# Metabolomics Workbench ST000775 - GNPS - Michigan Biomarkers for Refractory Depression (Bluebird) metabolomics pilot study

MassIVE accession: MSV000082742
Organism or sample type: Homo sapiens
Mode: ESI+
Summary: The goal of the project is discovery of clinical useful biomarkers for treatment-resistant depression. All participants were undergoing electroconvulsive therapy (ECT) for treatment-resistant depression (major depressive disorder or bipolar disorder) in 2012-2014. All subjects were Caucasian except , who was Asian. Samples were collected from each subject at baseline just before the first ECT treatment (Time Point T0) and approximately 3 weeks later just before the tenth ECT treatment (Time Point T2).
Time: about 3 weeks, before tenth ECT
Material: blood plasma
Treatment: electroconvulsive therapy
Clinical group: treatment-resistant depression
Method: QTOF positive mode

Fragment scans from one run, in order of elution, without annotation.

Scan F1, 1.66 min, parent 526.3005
# m/z;INTENSITY
526.2930;100
518.3107;61
509.3954;48
327.2138;33
327.1938;30
104.1074;28
518.3384;28
385.2740;24
133.0835;21
459.2542;20
475.2164;19
184.0696;17
431.1848;13
186.0777;12
177.1100;12
185.0767;10
483.2375;10
187.0829;8
146.9771;6
459.2255;3
89.0621;3
184.0819;2

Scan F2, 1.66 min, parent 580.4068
# m/z;INTENSITY
522.3571;100
184.0738;44
580.4083;9
504.3499;4
522.3099;1
124.9999;1

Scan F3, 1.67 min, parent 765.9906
# m/z;INTENSITY
518.3242;100
459.2537;29
765.9929;16
104.1073;2
496.3416;2
519.3075;1
519.3347;1

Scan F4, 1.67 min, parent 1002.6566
# m/z;INTENSITY
1002.6589;100
991.6781;39
496.3395;13
518.3250;11
459.2461;3
184.0722;2
497.3476;2
754.9740;2
534.2940;2
992.7052;1
478.3239;1
510.3579;1
924.5825;1
568.3358;1
104.1092;1
616.1834;1
999.4474;1
954.5950;1
459.2711;1
776.0046;1

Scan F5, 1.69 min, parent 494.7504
# m/z;INTENSITY
435.1696;100
184.0759;98
229.0043;50
431.1865;36
477.2108;32
104.1070;31
435.1946;22
125.0024;17
436.1852;16
183.0435;16
476.3100;15
477.1758;14
473.2685;14
165.0292;12
432.2002;10
449.2002;9
478.3320;7
86.0949;4
477.3253;3
477.3901;3
375.1553;3
183.0522;2
147.0179;2
147.0299;2
71.0774;1

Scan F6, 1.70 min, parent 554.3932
# m/z;INTENSITY
496.3395;100
184.0738;18
478.3299;10
554.3935;10
104.1076;4
494.7542;1
313.2738;1

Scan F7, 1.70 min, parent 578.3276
# m/z;INTENSITY
578.3322;100
520.3392;58
518.3187;22
104.1072;11
184.0738;10
459.2534;7
526.3096;6
462.2842;5
478.3337;5
480.2963;3
459.2303;2
519.2635;2
502.3427;2
313.2653;2
403.2190;2
462.3023;2
433.2350;2
266.0652;2
415.2144;2
462.2690;2
164.9817;2
221.0020;2
240.1078;1
518.2390;1
496.3372;1
237.0024;1
526.2862;1
518.3552;1

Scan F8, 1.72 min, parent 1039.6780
# m/z;INTENSITY
1039.6699;100
518.3182;12
544.3340;11
459.2461;3
485.2613;2
496.3406;1
519.3208;1

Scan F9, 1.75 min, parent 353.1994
# m/z;INTENSITY
293.1807;100
232.9829;31
293.0050;21
311.1890;12
353.2010;8
148.8892;8
250.9961;5
146.8747;5
294.1899;4
311.0193;4
335.2950;2
59.0629;2
292.2349;2
292.2771;1
336.2820;1
190.9342;1

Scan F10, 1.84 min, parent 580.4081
# m/z;INTENSITY
522.3558;100
184.0737;16
580.4094;10
504.3456;10
104.1077;4
520.6917;1
339.2909;1

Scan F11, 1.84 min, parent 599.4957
# m/z;INTENSITY
599.4999;100
184.0750;20
59.0627;18
522.3682;10
104.1076;8
581.3737;6
504.3487;6
582.2129;5
524.3712;4
544.3447;4
541.3890;4
485.2815;3
541.3704;3
195.0369;1
552.1517;1
105.1268;1
339.2895;1
186.1209;1

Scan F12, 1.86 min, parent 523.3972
# m/z;INTENSITY
184.0745;100
505.3501;60
185.0773;34
104.1083;25
340.2933;8
125.0007;8
521.6852;7
105.1110;7
86.0980;5
258.1131;3
446.2737;3
166.0630;2
339.2899;2
87.1006;2
60.0838;2
259.1133;1

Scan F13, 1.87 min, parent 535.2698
# m/z;INTENSITY
535.2657;100
59.0624;41
522.3490;13
240.0979;11
414.9562;9
104.1084;9
476.2307;9
475.2349;7
184.0756;6
504.3500;6
476.2730;6
195.0406;5
523.3574;4
518.3778;4
517.3982;4
321.2178;4
228.9968;3
432.9539;3
518.2782;1
457.1925;1
256.9778;1
58.8941;1
181.0370;1

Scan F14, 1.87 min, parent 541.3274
# m/z;INTENSITY
541.3316;100
504.3465;15
104.1074;9
511.7968;6
504.2765;5
457.2191;4
339.2859;4
523.4388;4
457.1955;4
445.2049;3
321.2090;3
184.0749;3
522.3517;3
162.9445;2
346.0140;2
328.1952;2
219.1728;1
372.2003;1
506.4429;1
523.3445;1
317.2629;1
281.2465;1
501.2281;1
445.2803;1
539.5942;1
506.4110;1
316.9497;1
339.2986;1

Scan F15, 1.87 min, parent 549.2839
# m/z;INTENSITY
549.2841;100
59.0626;14
184.0743;6
185.0780;2
435.1637;2
531.3541;2
435.1914;1
229.0007;1
491.2791;1
490.2505;1
504.3595;1
491.2166;1
355.3133;1
105.1100;1

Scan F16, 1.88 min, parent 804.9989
# m/z;INTENSITY
544.3398;100
485.2609;28
805.0107;6
104.1077;4
545.3306;3
804.9901;2
545.3557;2
339.2792;1
522.3893;1
86.1000;1

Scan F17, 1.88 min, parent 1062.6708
# m/z;INTENSITY
1062.6841;100
522.3542;41
544.3397;17
1043.6989;14
978.5516;3
560.3038;3
802.0117;3
522.3976;2
104.1101;2
523.3881;1
545.3269;1
524.3734;1

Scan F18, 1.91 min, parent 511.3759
# m/z;INTENSITY
184.0740;100
185.0768;27
493.3512;11
124.9995;5
104.1081;3
86.0977;3
390.9760;2
509.7282;1
328.2937;1

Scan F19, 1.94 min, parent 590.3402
# m/z;INTENSITY
435.1703;100
590.3403;53
491.2329;23
229.0032;22
183.0418;7
379.1082;6
100.1131;6
165.0316;3
532.3326;2
417.1617;1
117.0107;1
147.0215;1

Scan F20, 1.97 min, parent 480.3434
# m/z;INTENSITY
480.3416;100
339.2905;29
462.2965;11
184.0734;4
104.1075;4
240.1004;3
308.2957;3
124.9999;3
181.0266;2
419.2571;2
86.0975;1
166.0630;1
478.8064;1
265.2531;1
155.0095;1

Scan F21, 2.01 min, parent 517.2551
# m/z;INTENSITY
458.2923;100
184.0763;26
327.2972;20
104.1054;19
457.2879;18
328.2875;14
119.0856;12
502.3432;11
517.2556;10
105.1121;8
195.0401;7
500.3886;7
172.1199;6
323.2225;6
59.0642;6
236.9788;5
86.1003;4
161.0187;4

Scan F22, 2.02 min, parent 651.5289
# m/z;INTENSITY
651.5314;100
184.0740;18
59.0629;11
511.3658;9
457.3072;8
468.1648;4
510.3635;4
591.2991;4
649.3654;4
467.1652;3
185.0768;3
595.2507;3
615.1565;2
411.0871;2
195.0353;2
511.3365;2
633.3878;2
578.2640;2
534.3345;2
533.3334;2
531.3341;2
492.3236;2
474.1010;2
591.3336;2
634.3469;2
532.3675;1
104.1068;1
492.3596;1

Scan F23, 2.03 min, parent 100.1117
# m/z;INTENSITY
55.0572;100
83.0874;77
100.1140;57
53.0409;3
59.0641;2

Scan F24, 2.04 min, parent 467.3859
# m/z;INTENSITY
467.3841;100
59.0629;50
404.3562;13
450.3675;9
432.3573;7
414.3624;7
279.2361;3
280.2351;2
404.4038;1
403.3742;1
196.0346;1
414.3387;1
133.0925;1
109.1021;1

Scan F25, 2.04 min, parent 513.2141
# m/z;INTENSITY
457.1514;100
513.2141;25
184.0735;13
495.3607;10
186.0766;9
185.0744;7
104.1060;5
393.1750;4
495.3334;3
453.3062;3
250.9854;2
105.1126;2
125.0011;2
187.0802;2
493.3688;1
494.3414;1
106.1148;1
232.9748;1

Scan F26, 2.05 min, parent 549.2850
# m/z;INTENSITY
549.2906;100
59.0629;27
184.0736;26
531.3693;13
490.2355;10
104.1077;7
185.0754;6
105.1109;3
435.1678;3
229.0025;2
491.2414;2
547.5363;2
125.0007;1
166.0600;1
493.2236;1
86.0980;1
195.0419;1
366.2948;1
531.4263;1
435.1819;1
185.0928;1

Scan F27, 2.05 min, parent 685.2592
# m/z;INTENSITY
195.0375;100
685.2625;70
116.9683;6
641.2137;4
152.9862;3
134.9772;3
430.1162;3
297.2398;2
625.1937;2
435.2051;2
184.0685;2
356.0789;2
342.0309;1
435.1589;1

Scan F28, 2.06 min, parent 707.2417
# m/z;INTENSITY
457.1546;100
513.2092;39
513.3636;32
512.3647;25
532.3309;16
217.0173;14
427.0095;13
513.2338;8
184.0771;6
513.3434;5
513.4109;3

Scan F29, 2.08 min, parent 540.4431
# m/z;INTENSITY
540.4451;100
482.3542;65
505.4222;36
532.3353;23
327.2082;22
523.4233;15
469.3902;12
104.1087;11
523.4542;11
89.0588;11
177.1099;9
133.0910;8
487.4289;7
469.4305;7
327.1921;6
239.1443;6
523.3947;6
469.4214;5
327.2388;4
195.0344;4
487.4144;4
416.1993;4
184.0715;3
327.1762;3
473.2518;1
59.0641;1

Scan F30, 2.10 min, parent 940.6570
# m/z;INTENSITY
532.3389;100
940.6691;28
473.2639;10
548.3062;1
